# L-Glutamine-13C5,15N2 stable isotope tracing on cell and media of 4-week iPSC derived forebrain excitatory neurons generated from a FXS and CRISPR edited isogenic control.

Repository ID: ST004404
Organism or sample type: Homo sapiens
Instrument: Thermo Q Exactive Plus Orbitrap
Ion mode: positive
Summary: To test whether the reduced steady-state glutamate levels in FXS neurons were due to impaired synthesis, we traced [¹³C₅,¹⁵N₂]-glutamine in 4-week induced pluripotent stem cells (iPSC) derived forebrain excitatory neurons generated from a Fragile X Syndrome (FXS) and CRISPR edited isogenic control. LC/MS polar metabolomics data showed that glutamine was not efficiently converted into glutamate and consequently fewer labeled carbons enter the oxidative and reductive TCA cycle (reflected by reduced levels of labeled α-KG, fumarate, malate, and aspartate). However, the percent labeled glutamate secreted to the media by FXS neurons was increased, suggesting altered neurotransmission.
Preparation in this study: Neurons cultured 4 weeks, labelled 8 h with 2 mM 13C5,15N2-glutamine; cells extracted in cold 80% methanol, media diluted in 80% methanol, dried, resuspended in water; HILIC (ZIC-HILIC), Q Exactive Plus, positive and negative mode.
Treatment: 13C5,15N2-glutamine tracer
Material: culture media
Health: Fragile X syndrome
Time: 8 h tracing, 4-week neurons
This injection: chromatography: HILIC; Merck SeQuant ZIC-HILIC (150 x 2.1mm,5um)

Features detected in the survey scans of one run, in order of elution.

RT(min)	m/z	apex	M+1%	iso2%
15.79	161.999	4.8e4	-	-
15.79	219.989	4.6e4	-	-
15.79	438.841	3.9e4	-	-
15.82	162.929	7.6e4	-	-
15.82	199.133	3.2e4	-	-
15.84	197.017	7.8e4	-	-
15.84	264.889	5.5e4	-	-
15.84	219.983	5.4e4	-	-
15.84	284.889	4.7e4	-	-
15.84	115.070	4.0e4	-	-
15.84	122.970	3.4e4	-	-
15.84	242.878	3.4e4	-	-
15.87	164.930	5.0e5	-	-
15.87	186.944	3.2e5	-	-
15.87	202.922	1.5e5	-	-
15.87	374.903	1.4e5	-	-
15.87	297.960	8.8e4	-	-
15.89	122.007	2.1e5	-	-
15.89	120.973	2.0e5	-	-
15.89	222.921	1.3e5	-	-
15.89	136.950	9.0e4	-	-
15.89	203.956	5.3e4	-	-
15.89	350.867	3.2e4	-	-
15.91	244.902	8.2e4	-	-
15.91	146.926	3.2e4	-	-
15.94	120.102	5.5e4	-	-
15.94	187.945	4.6e4	-	-
15.94	195.113	4.3e4	-	-
15.96	139.098	5.5e4	-	-
15.96	192.138	5.5e4	-	-
15.96	398.265	5.1e4	-	-
15.96	142.098	4.8e4	-	-
15.96	180.964	4.3e4	-	-
15.96	191.180	3.4e4	-	-
15.99	74.095	7.7e4	-	-
15.99	186.197	6.6e4	-	-
15.99	196.126	5.5e4	-	-
15.99	198.124	4.8e4	-	-
15.99	400.244	4.5e4	-	-
16.01	230.175	6.0e4	-	-
16.01	286.958	5.6e4	-	-
16.01	167.154	5.1e4	-	-
16.01	140.038	4.8e4	-	-
16.01	165.077	4.7e4	-	-
16.01	290.269	4.5e4	-	-
16.01	200.165	4.4e4	-	-
16.01	168.066	4.0e4	-	-
16.01	183.113	3.9e4	-	-
16.03	123.092	8.2e4	-	-
16.03	209.154	5.8e4	-	-
16.03	182.118	4.7e4	-	-
16.03	186.124	4.5e4	-	-
16.03	226.180	4.0e4	-	-
16.03	115.070	3.8e4	-	-
16.03	96.064	3.2e4	-	-
16.06	416.373	4.2e5	28	-
16.06	453.343	6.1e4	-	-
16.06	185.117	5.2e4	-	-
16.06	137.107	5.1e4	-	-
16.06	429.279	5.0e4	-	-
16.06	143.118	4.9e4	-	-
16.06	160.116	4.8e4	-	-
16.06	145.170	4.6e4	-	-
16.06	197.092	4.5e4	-	-
16.06	212.106	4.5e4	-	-
16.06	313.176	4.3e4	-	-
16.06	98.080	4.2e4	-	-
16.06	145.934	3.9e4	-	-
16.06	132.089	3.7e4	-	-
16.06	258.243	3.5e4	-	-
16.08	241.155	1.1e5	-	-
16.08	213.123	5.2e4	-	-
16.08	217.191	4.1e4	-	-
16.08	187.144	4.1e4	-	-
16.08	242.878	3.9e4	-	-
16.08	203.184	3.4e4	-	-
16.11	339.264	2.7e5	-	-
16.11	143.040	2.4e5	-	-
16.11	155.107	7.5e4	-	-
16.11	264.889	5.2e4	-	-
16.11	219.983	4.9e4	-	-
16.11	111.044	4.8e4	-	-
16.11	126.078	4.7e4	-	-
16.11	159.157	4.3e4	-	-
16.11	79.042	4.2e4	-	-
16.11	202.886	3.9e4	-	-
16.11	198.128	3.7e4	-	-
16.13	104.107	4.0e5	-	-
16.13	324.217	1.2e5	-	-
16.13	74.095	8.6e4	-	-
16.13	208.170	6.2e4	-	-
16.13	88.096	6.2e4	-	-
16.13	133.086	5.8e4	-	-
16.13	165.071	5.5e4	-	-
16.13	240.143	5.5e4	-	-
16.13	146.092	5.1e4	-	-
16.13	84.064	4.8e4	-	-
16.13	200.128	4.5e4	-	-
16.13	127.062	4.4e4	-	-
16.13	194.154	4.1e4	-	-
